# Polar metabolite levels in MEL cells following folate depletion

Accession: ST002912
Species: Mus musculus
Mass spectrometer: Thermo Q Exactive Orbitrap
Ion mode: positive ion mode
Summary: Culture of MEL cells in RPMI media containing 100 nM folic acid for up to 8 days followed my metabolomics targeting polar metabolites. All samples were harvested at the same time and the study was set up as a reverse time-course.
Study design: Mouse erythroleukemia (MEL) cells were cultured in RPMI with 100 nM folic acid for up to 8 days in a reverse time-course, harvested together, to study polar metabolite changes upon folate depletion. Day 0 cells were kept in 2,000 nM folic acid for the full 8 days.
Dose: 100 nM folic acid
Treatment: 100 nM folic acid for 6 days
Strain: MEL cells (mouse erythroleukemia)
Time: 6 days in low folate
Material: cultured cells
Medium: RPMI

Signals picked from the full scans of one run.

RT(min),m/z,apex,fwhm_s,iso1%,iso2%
11.00,618.449,1.2e5,9,-,-
11.00,291.047,9.2e4,15,-,-
11.00,663.993,8.5e4,9,-,-
11.03,710.035,4.6e5,11,27,18
11.03,230.042,3.8e5,14,-,-
11.03,177.958,1.4e5,32,-,-
11.03,244.066,1.1e5,11,-,-
11.03,260.044,1.0e5,11,-,-
11.03,649.930,1.0e5,14,-,-
11.03,790.000,7.8e4,9,-,-
11.03,336.105,5.8e4,16,-,-
11.03,83.060,5.6e4,37,-,-
11.05,262.050,4.3e5,25,-,-
11.07,338.341,6.7e5,183,21,-
11.07,586.976,5.8e5,14,16,-
11.07,97.991,5.0e5,25,-,-
11.07,205.082,3.4e5,16,-,-
11.07,309.045,2.7e5,16,5,-
11.07,794.058,2.3e5,11,-,-
11.07,816.027,2.2e5,11,38,-
11.07,553.060,2.0e5,18,-,-
11.07,276.155,1.6e5,13,-,-
11.07,567.969,1.5e5,18,-,-
11.07,567.930,1.2e5,16,-,-
11.07,230.066,1.2e5,16,-,-
11.07,575.029,1.2e5,14,-,-
11.07,643.926,1.1e5,16,-,-
11.07,324.216,1.1e5,201,-,-
11.07,601.952,1.0e5,11,-,-
11.07,649.972,1.0e5,14,-,-
11.07,256.175,8.6e4,7,-,-
11.07,230.139,8.1e4,202,-,-
11.07,590.988,7.1e4,16,-,-
11.07,608.946,7.0e4,11,-,-
11.07,286.003,6.9e4,14,-,-
11.07,126.999,6.7e4,14,-,-
11.07,533.999,6.5e4,16,-,-
11.07,269.053,6.1e4,13,-,-
11.07,508.306,5.2e4,11,-,-
11.09,304.161,1.1e5,14,-,-
11.09,450.004,6.2e4,15,-,-
11.11,508.034,3.3e5,14,-,-
11.11,139.018,3.1e5,25,-,-
11.11,525.030,2.0e5,14,15,-
11.11,560.924,1.6e5,14,-,-
11.11,714.980,9.3e4,9,-,-
11.11,530.014,8.8e4,11,-,-
11.11,450.019,7.0e4,25,-,-
11.11,269.211,7.0e4,147,-,-
11.11,241.059,6.3e4,72,-,-
11.11,611.976,5.3e4,16,-,-
11.13,423.118,3.2e5,11,19,-
11.13,429.040,2.8e5,16,-,-
11.13,359.084,1.1e5,10,-,-
11.13,507.952,8.3e4,14,-,-
11.13,347.167,5.2e4,13,-,-
11.13,287.080,5.0e4,10,-,-
11.15,97.029,1.4e5,16,-,-
11.15,912.004,7.7e4,14,-,-
11.15,97.027,7.1e4,18,-,-
11.15,207.998,6.1e4,16,-,-
11.15,366.037,6.1e4,11,-,-
11.15,344.085,5.8e4,11,-,-
11.15,491.032,5.7e4,22,-,-
11.15,349.197,5.5e4,14,-,-
11.15,88.039,5.1e4,9,-,-
11.19,441.110,1.9e5,11,19,-
11.19,214.180,1.5e5,308,-,-
11.19,605.009,8.8e4,12,-,-
11.19,240.142,7.0e4,152,-,-
11.19,430.040,6.9e4,18,-,-
11.19,426.091,6.2e4,7,-,-
11.19,274.014,6.0e4,12,-,-
11.19,212.084,5.8e4,21,-,-
11.19,116.053,5.3e4,123,-,-
11.21,426.991,9.0e4,14,-,-
11.21,438.379,5.0e4,89,-,-
11.23,195.977,5.3e5,14,-,-
11.23,589.044,4.0e5,14,20,-
11.23,567.061,2.5e5,16,-,-
11.23,737.993,1.8e5,14,-,-
11.23,178.950,1.7e5,14,-,-
11.23,286.079,1.6e5,15,-,-
11.23,328.019,1.5e5,12,-,-
11.23,247.093,1.4e5,32,-,-
11.23,373.046,1.1e5,13,23,-
11.23,254.087,6.1e4,7,-,-
11.23,212.087,6.0e4,14,-,-
11.23,761.586,5.8e4,23,-,-
11.23,171.185,5.3e4,35,-,-
11.23,333.093,5.3e4,9,-,-
11.23,366.096,5.1e4,12,-,-
11.26,254.175,6.2e4,100,-,-
11.26,114.055,4.9e4,56,-,-
11.28,372.544,3.8e5,13,7,-
11.28,319.113,2.1e5,14,17,-
11.28,364.171,1.2e5,15,24,-
11.28,319.160,6.5e4,13,-,-
11.30,284.196,5.6e5,110,-,-
11.30,257.153,1.6e5,33,-,-
